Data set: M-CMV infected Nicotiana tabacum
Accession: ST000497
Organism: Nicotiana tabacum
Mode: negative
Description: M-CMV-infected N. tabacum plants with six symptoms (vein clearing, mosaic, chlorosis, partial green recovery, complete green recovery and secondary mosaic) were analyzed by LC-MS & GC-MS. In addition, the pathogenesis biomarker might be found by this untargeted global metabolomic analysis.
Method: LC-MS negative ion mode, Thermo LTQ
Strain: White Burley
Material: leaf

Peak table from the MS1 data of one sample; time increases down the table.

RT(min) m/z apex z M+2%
3.17 361.3 2.6e3 - -
3.17 480.3 1.7e3 - -
3.17 314.0 1.1e3 - -
3.17 319.5 9.8e2 - -
3.17 525.5 9.6e2 - -
3.17 261.1 9.1e2 - -
3.17 556.0 8.6e2 - -
3.17 496.9 7.3e2 - -
3.17 507.1 4.5e3 1 -
3.17 327.3 4.1e3 - -
3.17 752.1 3.3e3 - -
3.17 305.8 2.5e3 - -
3.17 287.8 2.4e3 - -
3.17 768.2 2.3e3 1 -
3.17 289.9 2.1e3 1 -
3.17 280.1 1.9e3 - -
3.17 278.0 1.7e3 - -
3.17 998.9 1.4e3 - -
3.17 521.2 1.4e3 - -
3.17 774.0 1.2e3 - -
3.17 515.3 1.2e3 - -
3.17 359.3 1.2e3 - -
3.17 302.0 1.1e3 - -
3.17 307.1 1.1e3 - -
3.17 767.2 1.0e3 - -
3.17 366.3 9.0e2 - -
3.18 326.0 5.2e3 - -
3.18 328.1 4.8e3 1 12
3.18 511.1 3.7e3 1 -
3.18 754.1 3.3e3 1 -
3.18 305.1 2.2e3 - -
3.18 431.2 2.1e3 - -
3.18 770.2 2.1e3 1 -
3.18 335.3 2.0e3 - -
3.18 750.2 1.6e3 - -
3.18 526.2 1.6e3 - -
3.18 766.2 1.3e3 - -
3.18 289.1 1.0e3 - -
3.18 926.9 1.0e3 - -
3.18 525.0 9.8e2 - -
3.18 586.4 9.0e2 - -
3.18 373.4 7.4e2 - -
3.18 433.5 7.4e2 - -
3.19 805.0 1.6e3 - -
3.19 663.1 1.4e3 - -
3.19 673.4 1.3e3 - -
3.19 527.2 1.2e3 1 -
3.19 909.4 1.2e3 - -
3.19 316.0 1.0e3 - -
3.19 632.2 8.5e2 - -
3.19 672.3 8.3e2 - -
3.19 939.4 7.4e2 - -
3.19 418.5 7.2e2 - -
3.20 96.3 3.0e3 - -
3.20 836.8 1.1e3 - -
3.20 427.2 8.7e2 - -
3.20 594.6 7.8e2 - -
3.21 226.1 2.4e3 - -
3.21 456.2 2.0e3 - -
3.21 725.4 1.5e3 1 -
3.21 885.4 9.9e2 - -
3.21 835.5 7.3e2 - -
3.21 443.3 1.1e3 - -
3.21 912.2 9.0e2 - -
3.22 451.2 1.5e3 - -
3.22 313.2 1.2e3 - -
3.22 321.3 8.5e2 - -
3.22 400.2 8.2e2 - -
3.22 687.3 7.3e2 - -
3.23 684.4 5.8e3 - -
3.23 501.1 4.3e3 - -
3.23 398.7 2.1e3 - -
3.23 275.2 1.4e3 - -
3.23 765.1 1.3e3 - -
3.23 357.4 1.1e3 - -
3.23 706.5 8.9e2 - -
3.23 983.4 7.6e2 - -
3.23 539.3 7.3e2 - -
3.24 557.2 3.3e3 1 -
3.24 465.1 2.2e3 1 -
3.24 387.2 2.2e3 - -
3.24 236.5 2.1e3 - -
3.24 467.3 1.6e3 - -
3.24 497.1 1.2e3 - -
3.25 571.1 5.8e3 1 -
3.25 657.3 4.6e3 1 -
3.25 573.2 3.6e3 1 -
3.25 596.5 2.5e3 - -
3.25 595.3 2.0e3 - -
3.25 111.1 1.7e3 - -
3.25 556.6 1.1e3 - -
3.25 403.1 9.8e2 - -
3.25 581.3 8.4e2 - -
3.25 580.3 7.9e2 - -
3.26 315.2 2.3e3 - -
3.26 523.2 9.7e2 - -
3.26 349.4 9.3e2 - -
3.26 720.4 9.1e2 - -
3.26 680.4 7.3e2 - -
3.26 596.2 2.3e3 - -
